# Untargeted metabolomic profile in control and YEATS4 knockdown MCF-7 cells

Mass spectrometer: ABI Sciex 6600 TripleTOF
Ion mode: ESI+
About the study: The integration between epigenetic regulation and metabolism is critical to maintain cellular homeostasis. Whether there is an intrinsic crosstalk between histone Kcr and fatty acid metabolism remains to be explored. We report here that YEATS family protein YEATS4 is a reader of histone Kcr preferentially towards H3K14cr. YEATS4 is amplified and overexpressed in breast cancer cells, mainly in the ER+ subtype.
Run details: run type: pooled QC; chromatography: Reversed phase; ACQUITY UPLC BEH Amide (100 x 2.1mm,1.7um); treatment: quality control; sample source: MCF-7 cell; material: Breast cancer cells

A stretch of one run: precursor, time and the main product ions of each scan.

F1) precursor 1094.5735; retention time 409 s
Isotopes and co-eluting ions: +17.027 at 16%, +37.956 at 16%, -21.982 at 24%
[
• 156.9924;34
• 161.0686;34
• 173.0943;34
• 190.1778;34
• 196.9702;34
• 198.0981;34
• 204.0887;34
• 215.2104;34
• 233.0700;34
• 249.1397;67
• 256.8290;34
• 260.3228;34
• 281.9084;34
• 348.0402;34
• 349.9331;34
• 359.2696;34
• 374.7035;34
• 427.2555;34
• 433.0910;34
• 465.0810;34
• 476.1018;34
• 481.4556;34
• 488.9563;34
• 493.0732;34
• 518.0795;34
• 874.4462;67
• 1026.2374;67
• 1094.5593;1000
]

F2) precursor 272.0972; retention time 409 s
[
• 55.9474;87
• 68.0546;87
• 70.0704;174
• 75.0266;174
• 84.0858;174
• 86.1017;87
• 93.0475;87
• 95.0701;87
• 107.0511;87
• 121.0661;87
• 123.0597;436
• 124.0626;87
• 125.0712;87
• 136.0625;87
• 136.9393;87
• 141.0733;87
• 146.0625;87
• 149.0311;87
• 151.0677;174
• 151.9863;87
• 153.0728;1000
• 154.1737;87
• 167.9813;87
• 169.0723;436
• 171.0793;87
• 175.1174;87
• 179.0466;174
• 197.0689;261
]

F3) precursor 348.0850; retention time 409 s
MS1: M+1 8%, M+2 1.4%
[
• 97.0314;47
• 136.0674;1000
]

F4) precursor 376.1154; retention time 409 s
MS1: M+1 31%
[
• 97.0314;42
• 136.0658;1000
]

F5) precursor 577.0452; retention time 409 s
[
• 86.0443;106
• 97.0314;1000
• 126.0602;106
• 127.0420;106
• 138.0632;106
• 139.8707;106
• 144.0787;211
• 173.0166;106
• 173.8273;106
• 177.0008;106
• 186.0835;211
• 204.0847;106
• 216.0668;211
• 216.9208;106
• 227.0758;106
• 229.1241;106
• 264.8227;106
• 265.8757;106
• 274.9881;106
• 279.2624;106
• 287.8026;106
• 293.0020;106
• 300.9285;106
• 307.0517;106
• 313.3337;106
• 325.0538;106
• 336.8498;106
• 405.0162;422
]

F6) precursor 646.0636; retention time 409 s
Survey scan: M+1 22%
[
• 200.9328;31
• 204.0907;31
• 296.9629;31
• 312.9283;42
• 328.9344;42
• 330.9460;31
• 363.0113;31
• 419.9809;42
• 425.6970;31
• 427.0116;616
• 442.9797;1000
• 460.9863;52
• 646.0646;146
]

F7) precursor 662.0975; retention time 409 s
[
• 94.0575;127
• 146.8415;127
• 161.0972;127
• 201.8882;127
• 202.1558;127
• 216.9063;127
• 234.1161;255
• 265.0262;127
• 269.9981;127
• 274.7714;127
• 277.7403;127
• 286.7236;127
• 312.8935;127
• 328.9064;127
• 344.9350;255
• 347.7702;127
• 395.9127;127
• 415.3452;127
• 428.0547;127
• 442.9708;1000
• 443.9889;127
• 458.9308;127
• 460.9713;127
• 485.4108;109
• 515.9991;127
• 604.4866;127
• 646.0503;127
• 655.8965;127
]

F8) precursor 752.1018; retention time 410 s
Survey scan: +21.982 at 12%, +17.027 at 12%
[
• 136.0674;151
• 232.0906;141
• 348.0848;86
• 428.0518;1000
• 524.0850;565
• 542.0964;299
• 664.1429;31
]

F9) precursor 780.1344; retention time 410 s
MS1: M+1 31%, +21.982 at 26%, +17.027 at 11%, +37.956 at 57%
[
• 60.0437;42
• 65.0884;42
• 65.9609;42
• 70.0610;42
• 88.9057;42
• 97.0314;42
• 100.1066;42
• 101.9656;42
• 138.0616;42
• 144.0703;42
• 186.0816;208
• 204.0947;1000
• 206.9415;42
• 227.2495;42
• 245.9843;42
• 269.7764;42
• 296.3529;42
• 348.0795;125
• 376.1276;125
• 389.0053;42
• 405.0219;83
• 442.8022;42
• 442.9560;42
• 494.1692;42
• 562.0269;42
• 575.7532;42
• 602.1014;42
• 608.1375;42
]

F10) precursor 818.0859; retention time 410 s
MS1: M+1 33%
[
• 50.9391;49
• 126.9406;49
• 204.0987;97
• 211.8200;97
• 268.2551;49
• 360.6961;49
• 362.1442;49
• 376.1031;49
• 408.9884;49
• 442.9738;97
• 447.1096;42
• 447.4395;42
• 447.8409;42
• 475.4489;49
• 484.9341;49
• 502.9586;97
• 514.1078;49
• 516.9893;49
• 563.0669;49
• 571.9960;49
• 614.9876;1000
• 618.3519;49
• 646.0717;375
• 666.2162;49
• 747.3989;49
• 749.2673;49
• 774.4104;49
• 818.0963;97
]

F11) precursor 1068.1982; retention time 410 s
[
• 542.0899;123
• 664.1466;1000
]

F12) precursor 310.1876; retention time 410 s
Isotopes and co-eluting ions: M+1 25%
[
• 60.9927;76
• 70.0669;1000
• 76.0245;107
• 78.0200;413
• 84.0472;287
• 98.0656;139
• 116.0746;179
• 118.0146;98
• 126.0571;85
• 130.0535;78
• 144.0316;47
• 146.0100;51
• 162.0244;42
• 164.0251;108
• 195.1207;35
• 213.1332;674
• 226.0839;35
]

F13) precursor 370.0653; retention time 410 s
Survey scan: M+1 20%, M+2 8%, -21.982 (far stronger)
[
• 69.0367;134
• 70.0669;453
• 73.0315;134
• 76.0379;134
• 78.0188;201
• 84.0485;134
• 97.0329;201
• 98.0614;201
• 116.0821;67
• 117.0563;67
• 118.0192;67
• 119.0121;384
• 120.0662;67
• 120.9703;724
• 121.1435;67
• 136.0642;437
• 146.0117;134
• 158.0473;1000
• 164.0215;201
• 202.0800;134
• 213.1353;646
• 220.0869;134
• 235.0138;134
• 250.1058;429
• 256.0168;134
• 272.0852;134
• 325.3506;134
• 370.0663;134
]

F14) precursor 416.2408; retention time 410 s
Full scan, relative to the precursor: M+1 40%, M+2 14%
[
• 70.0681;151
• 111.0488;35
• 112.0909;35
• 115.0955;35
• 129.0554;53
• 136.0659;18
• 139.9190;18
• 140.0820;18
• 145.0674;35
• 155.0843;53
• 156.0800;18
• 158.0473;35
• 164.0521;18
• 175.1250;88
• 212.1598;35
• 244.1672;35
• 255.1540;223
• 259.1542;35
• 272.1826;35
• 312.1732;35
• 319.1495;35
• 346.1684;35
• 374.2115;53
• 381.2118;70
• 386.2359;53
• 398.2346;35
• 399.2196;122
• 416.2397;1000
]

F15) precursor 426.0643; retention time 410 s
[
• 97.0301;99
• 136.0659;1000
]

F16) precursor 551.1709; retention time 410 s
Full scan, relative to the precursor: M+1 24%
[
• 90.0530;38
• 97.0246;38
• 119.0413;38
• 136.0675;1000
• 144.0653;77
• 155.0983;38
• 168.0725;38
• 186.0856;77
• 204.0948;77
• 245.0684;38
• 272.0319;38
• 288.0747;38
• 289.0703;38
• 291.1264;38
• 307.0889;38
• 311.1783;38
• 328.8557;77
• 331.1252;38
• 339.1599;115
• 345.3217;38
• 348.0955;772
• 354.1603;33
• 397.2003;38
• 397.4805;38
• 421.8524;38
• 444.0810;38
• 487.4134;38
• 551.1787;38
]

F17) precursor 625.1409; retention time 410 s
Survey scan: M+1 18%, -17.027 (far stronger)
[
• 97.0315;40
• 138.0617;72
• 144.0687;51
• 168.0725;70
• 186.0798;353
• 204.0948;1000
• 405.0222;61
]

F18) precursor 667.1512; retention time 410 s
[
• 136.0659;321
• 232.0929;246
• 348.0850;33
• 428.0580;1000
• 430.0637;39
• 431.0639;33
• 444.1106;36
• 524.0854;663
• 527.0914;44
• 542.0903;263
• 664.1580;36
]

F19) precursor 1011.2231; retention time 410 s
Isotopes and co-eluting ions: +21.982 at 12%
[
• 450.0388;51
• 524.0789;37
• 542.0936;103
• 564.0782;72
• 664.1471;1000
]

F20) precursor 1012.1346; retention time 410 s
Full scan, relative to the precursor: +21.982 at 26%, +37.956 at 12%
[
• 204.0928;337
• 405.0335;34
• 524.0918;57
• 525.0800;34
• 542.0870;94
• 543.0953;100
• 608.1068;82
• 664.1398;786
• 665.1434;1000
• 809.0575;190
]

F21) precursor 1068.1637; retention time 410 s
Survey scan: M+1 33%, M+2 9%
[
• 542.0903;88
• 664.1471;1000
• 665.1543;48
• 1068.1675;97
]

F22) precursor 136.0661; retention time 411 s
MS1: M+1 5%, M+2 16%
[
• 65.0147;33
• 67.0313;76
• 77.0153;33
• 92.0296;165
• 94.0439;177
• 109.0540;55
• 119.0397;1000
• 136.0659;292
]

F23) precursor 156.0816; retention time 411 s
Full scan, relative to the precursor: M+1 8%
[
• 56.0515;129
• 68.0500;45
• 81.0454;95
• 82.0544;172
• 83.0632;685
• 93.0462;394
• 95.0634;83
• 110.0749;1000
]

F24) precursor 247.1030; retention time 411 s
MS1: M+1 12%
[
• 83.0619;123
• 84.0459;77
• 93.0462;43
• 110.0720;132
• 119.0382;36
• 136.0642;1000
• 148.0652;45
• 149.0724;43
]

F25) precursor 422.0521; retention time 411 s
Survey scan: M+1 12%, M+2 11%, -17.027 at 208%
[
• 97.0315;1000
• 136.0675;51
• 176.9972;31
]

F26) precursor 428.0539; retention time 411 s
[
• 97.0301;104
• 123.0598;31
• 136.0675;1000
• 138.0633;31
• 348.0903;117
]

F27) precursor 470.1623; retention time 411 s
[
• 70.0681;126
• 97.0288;126
• 110.0646;126
• 111.0458;126
• 123.0629;189
• 127.0389;126
• 130.0551;314
• 136.0692;864
• 142.0382;126
• 162.0262;314
• 170.0314;189
• 179.0542;374
• 208.0713;1000
• 214.0246;189
• 226.0796;442
• 227.1078;189
• 238.0744;771
• 243.0485;251
• 247.0856;189
• 256.0910;469
• 269.0661;189
• 274.1011;361
• 291.0808;314
• 311.0866;251
• 386.1200;566
• 416.1307;358
• 434.1390;314
• 452.1671;189
]

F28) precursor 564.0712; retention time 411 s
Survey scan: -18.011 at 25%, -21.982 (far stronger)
[
• 97.0315;35
• 136.0675;313
• 198.9794;35
• 200.9389;324
• 216.9934;112
• 232.0950;87
• 250.1036;299
• 251.1693;35
• 296.9655;448
• 314.9779;170
• 331.0229;35
• 348.0745;87
• 370.0527;70
• 392.0467;35
• 428.0551;641
• 444.1254;35
• 450.0359;1000
• 524.0693;70
• 542.0969;35
• 546.0403;35
• 564.0749;52
]

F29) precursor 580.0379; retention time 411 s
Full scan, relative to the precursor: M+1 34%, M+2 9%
[
• 102.0508;31
• 123.0567;31
• 136.0642;157
• 160.9154;31
• 178.0777;63
• 200.9409;31
• 211.1579;31
• 216.9065;63
• 232.0972;31
• 232.9586;63
• 250.1058;94
• 254.9790;31
• 272.0041;31
• 294.1966;63
• 296.9704;63
• 311.0048;31
• 312.9335;94
• 330.9514;63
• 348.0929;94
• 350.0017;63
• 351.9632;63
• 386.0343;126
• 408.0627;94
• 448.0019;63
• 450.0329;249
• 466.0001;1000
• 484.0064;63
• 562.0340;94
]

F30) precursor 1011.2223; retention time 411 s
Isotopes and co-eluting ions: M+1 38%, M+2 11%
[
• 450.0388;48
• 542.0936;71
• 564.0749;72
• 664.1434;1000
]

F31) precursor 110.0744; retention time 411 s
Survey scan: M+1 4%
[
• 41.0398;143
• 42.0388;167
• 43.0094;143
• 46.0359;143
• 47.9988;143
• 49.0591;167
• 52.9568;143
• 54.0309;167
• 55.0334;143
• 56.0504;928
• 57.0237;143
• 58.0899;143
• 58.9262;143
• 60.9652;143
• 61.9137;143
• 62.0166;143
• 65.8936;143
• 66.0363;669
• 67.0416;167
• 71.0289;143
• 73.9834;143
• 76.9684;143
• 81.0517;335
• 82.0569;502
• 83.0619;1000
• 84.0304;143
• 85.1135;143
• 93.0502;502
]

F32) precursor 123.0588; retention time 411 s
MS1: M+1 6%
[
• 53.0397;134
• 78.0361;369
• 80.0515;1000
• 123.0597;158
]

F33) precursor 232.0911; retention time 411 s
[
• 41.0398;76
• 43.0177;76
• 44.0487;76
• 53.0386;152
• 60.0557;76
• 70.0657;707
• 78.0361;574
• 80.0528;491
• 85.0318;152
• 96.0497;152
• 97.0301;705
• 98.9835;152
• 121.0537;152
• 123.0597;304
• 135.0628;228
• 136.0642;891
• 149.0741;228
• 159.0719;152
• 162.0815;228
• 173.0740;380
• 174.0757;152
• 176.0971;228
• 186.0893;228
• 187.0684;152
• 204.0927;620
• 214.0759;408
• 215.0620;228
• 232.0928;1000
]

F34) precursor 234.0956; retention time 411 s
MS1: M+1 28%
[
• 56.0515;133
• 80.0528;65
• 83.0401;56
• 84.0459;164
• 111.0502;36
• 123.0582;1000
]

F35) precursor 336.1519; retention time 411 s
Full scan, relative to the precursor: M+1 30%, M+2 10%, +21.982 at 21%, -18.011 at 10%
[
• 84.0472;592
• 87.0589;82
• 98.9848;74
• 123.0566;103
• 126.0586;1000
• 133.0645;238
• 138.0583;110
• 144.0703;34
• 168.0688;42
• 204.0907;60
]

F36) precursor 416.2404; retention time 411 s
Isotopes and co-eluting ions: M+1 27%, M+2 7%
[
• 70.0645;142
• 71.0858;33
• 84.0485;22
• 112.0893;44
• 115.0894;61
• 126.0555;55
• 127.0943;22
• 129.0601;44
• 133.0613;33
• 138.0600;22
• 140.0885;22
• 155.0877;22
• 158.0985;22
• 173.1313;44
• 175.1249;44
• 212.1474;33
• 242.1291;33
• 255.1561;309
• 272.1801;33
• 312.1781;55
• 324.1803;44
• 329.2098;33
• 369.2041;33
• 381.2006;63
• 382.1918;44
• 398.2456;33
• 399.2194;93
• 416.2366;1000
]

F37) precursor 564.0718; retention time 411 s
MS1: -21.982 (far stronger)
[
• 136.0658;215
• 200.9388;171
• 216.9975;49
• 232.0885;102
• 250.1035;264
• 296.9605;429
• 314.9753;245
• 346.1342;37
• 348.0849;49
• 352.0580;37
• 392.9960;37
• 411.0032;37
• 428.0578;271
• 450.0356;1000
• 546.0598;49
• 564.0746;77
]

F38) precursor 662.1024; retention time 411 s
[
• 123.0473;200
• 124.0658;200
• 160.9260;200
• 171.0811;400
• 185.0727;200
• 200.9448;200
• 234.1097;200
• 242.0154;200
• 250.1190;200
• 282.0289;200
• 294.7994;200
• 296.9702;400
• 306.1831;200
• 313.7494;200
• 314.9753;600
• 317.1765;200
• 344.1291;200
• 384.9553;200
• 392.0605;200
• 413.8230;200
• 416.0502;400
• 420.0875;200
• 424.9841;200
• 426.0538;200
• 428.0345;200
• 442.1047;400
• 450.0446;1000
• 564.0746;400
]

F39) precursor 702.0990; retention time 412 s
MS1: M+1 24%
[
• 97.0329;62
• 123.0597;31
• 157.0083;31
• 202.8178;31
• 214.9610;62
• 216.9085;62
• 232.0778;31
• 232.9714;31
• 248.9912;31
• 250.1035;341
• 253.0905;31
• 268.7848;31
• 270.0489;62
• 289.7539;31
• 311.9621;31
• 312.9483;156
• 327.8089;31
• 330.9512;231
• 346.1342;31
• 351.9130;31
• 362.4145;31
• 368.0250;62
• 408.9572;125
• 426.9768;62
• 444.9994;62
• 466.0060;875
• 562.0437;276
• 580.0439;1000
]

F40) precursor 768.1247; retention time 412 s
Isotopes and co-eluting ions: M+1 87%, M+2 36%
[
• 97.0315;60
• 136.0625;226
• 159.0648;80
• 232.0863;80
• 250.1035;60
• 261.1398;793
• 330.0697;40
• 330.9384;40
• 341.1063;60
• 354.0781;60
• 403.2534;40
• 410.0379;60
• 428.0520;349
• 452.0742;40
• 465.9999;80
• 508.0206;60
• 519.0237;40
• 531.0479;40
• 532.0231;310
• 548.0847;40
• 558.2818;60
• 580.0439;100
• 626.9120;40
• 628.0527;492
• 633.0427;40
• 645.0828;40
• 646.0790;1000
• 702.3103;40
]

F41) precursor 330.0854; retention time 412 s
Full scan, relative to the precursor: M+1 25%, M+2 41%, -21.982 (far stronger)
[
• 70.0657;200
• 98.0252;200
• 98.9890;400
• 120.9440;200
• 126.9565;200
• 136.0707;400
• 151.0539;400
• 152.0401;400
• 161.0472;200
• 167.0537;200
• 190.0383;200
• 191.0490;200
• 198.0902;200
• 201.0384;400
• 205.0757;200
• 216.0400;200
• 217.0679;400
• 232.0863;200
• 233.1173;400
• 237.0411;200
• 239.0707;200
• 255.0574;200
• 257.2617;200
• 266.0821;200
• 273.0642;200
• 285.0603;1000
• 312.0688;400
• 313.0676;600
]

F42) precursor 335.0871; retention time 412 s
[
• 81.0365;123
• 98.9862;1000
• 109.0320;146
• 123.0597;61
• 127.0420;49
• 163.0635;43
• 173.0259;110
• 261.0444;61
]

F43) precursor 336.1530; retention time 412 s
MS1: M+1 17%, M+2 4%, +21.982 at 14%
[
• 84.0459;556
• 87.0563;103
• 98.9862;183
• 126.0586;1000
• 133.0629;269
• 138.0566;164
• 144.0652;35
• 168.0706;42
• 204.0967;54
]

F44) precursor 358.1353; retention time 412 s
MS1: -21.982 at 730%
[
• 57.0343;93
• 84.0485;278
• 87.0629;93
• 97.0038;93
• 98.9918;93
• 116.0427;93
• 120.0615;93
• 122.0686;93
• 123.0566;1000
• 124.0454;93
• 126.0571;745
• 133.0613;185
• 138.0583;278
• 140.0503;93
• 143.0364;463
• 151.0384;93
• 165.0688;93
• 167.0900;93
• 168.0725;93
• 177.9932;93
• 184.0704;93
• 211.0761;185
• 225.0959;185
• 243.1054;647
• 265.0949;185
• 313.1149;185
• 314.1403;185
• 341.1115;185
]

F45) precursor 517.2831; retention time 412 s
[
• 70.0680;221
• 72.0822;221
• 84.0781;221
• 123.0597;332
• 129.1064;716
• 136.0625;442
• 157.1087;110
• 164.8613;110
• 185.0957;1000
• 186.0778;110
• 194.0502;110
• 200.1507;221
• 217.1238;110
• 228.1509;110
• 233.0572;110
• 243.1010;110
• 244.1759;110
• 245.1277;110
• 250.0990;221
• 256.1404;221
• 262.1446;442
• 314.1826;553
• 333.1946;221
• 348.0849;221
• 450.0386;221
• 451.0439;221
• 499.2685;221
• 500.2613;221
]

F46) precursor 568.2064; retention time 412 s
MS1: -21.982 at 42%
[
• 109.9643;13
• 129.1048;13
• 130.0503;25
• 136.0642;25
• 177.0420;38
• 179.0522;25
• 185.0995;13
• 200.1388;13
• 211.0843;13
• 227.0717;13
• 231.0491;25
• 233.0486;13
• 235.0352;13
• 243.0462;13
• 245.0727;13
• 249.0311;13
• 259.0500;13
• 260.1007;13
• 261.0535;13
• 263.0510;13
• 306.0799;25
• 336.0791;25
• 421.1078;25
• 439.0898;50
• 493.1233;50
• 517.2770;63
• 550.1594;25
• 568.2077;1000
]

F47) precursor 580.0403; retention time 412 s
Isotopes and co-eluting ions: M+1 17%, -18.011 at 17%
[
• 62.0022;34
• 133.0840;34
• 136.0642;101
• 177.0308;34
• 178.0832;34
• 184.0799;34
• 216.2363;34
• 216.9043;67
• 218.0504;34
• 232.9628;34
• 234.8974;34
• 250.1012;67
• 253.0615;34
• 270.0420;34
• 295.1325;34
• 312.9210;101
• 330.9512;101
• 348.0875;135
• 351.9789;67
• 386.0369;101
• 408.0540;169
• 421.1049;67
• 438.1097;67
• 466.0060;1000
• 484.0062;101
• 562.0370;67
• 568.2110;361
• 580.0372;101
]

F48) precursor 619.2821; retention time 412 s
[
• 66.0511;43
• 70.0657;130
• 72.0822;43
• 75.9497;43
• 86.0769;43
• 87.0956;43
• 91.0989;43
• 106.1110;43
• 123.0566;130
• 129.1144;43
• 171.1197;86
• 226.9086;43
• 227.0759;43
• 232.0692;43
• 233.1345;43
• 240.8755;43
• 245.0771;43
• 250.1035;43
• 252.1145;43
• 288.1151;43
• 298.1193;43
• 310.1576;43
• 316.1262;777
• 375.2124;86
• 387.1699;1000
• 407.2396;86
• 466.0090;86
• 486.2411;173
]

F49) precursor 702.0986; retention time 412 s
[
• 250.1012;257
• 270.0512;55
• 312.9384;82
• 316.1287;55
• 330.9461;144
• 386.0231;55
• 387.1754;82
• 408.9658;55
• 426.9623;82
• 466.0211;777
• 562.0404;377
• 580.0439;1000
]

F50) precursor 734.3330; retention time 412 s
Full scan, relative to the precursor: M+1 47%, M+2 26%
[
• 84.0832;32
• 97.0356;32
• 102.0721;16
• 129.1048;63
• 163.0886;16
• 226.1281;32
• 244.1474;32
• 250.1035;16
• 313.1671;16
• 338.8984;16
• 355.1606;32
• 362.1577;32
• 363.4051;16
• 372.1453;16
• 373.1952;63
• 375.2260;16
• 387.0371;16
• 411.4136;16
• 466.0090;47
• 470.2751;16
• 482.0541;32
• 490.2563;32
• 524.0754;16
• 562.0237;47
• 580.0677;47
• 585.2817;32
• 702.3885;47
• 734.3359;1000
]

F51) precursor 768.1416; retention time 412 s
[
• 136.0658;372
• 159.0630;80
• 232.0928;60
• 260.3251;40
• 261.1375;1000
• 341.1037;146
• 359.1205;60
• 410.0408;100
• 428.0549;295
• 437.1278;40
• 492.9860;40
• 508.0143;80
• 532.0231;378
• 548.0781;80
• 550.0737;60
• 558.2486;80
• 615.0470;40
• 628.0597;569
• 633.0745;40
• 644.0730;40
• 646.0683;796
• 686.1142;40
• 691.1113;40
• 734.3207;186
• 768.1502;707
]
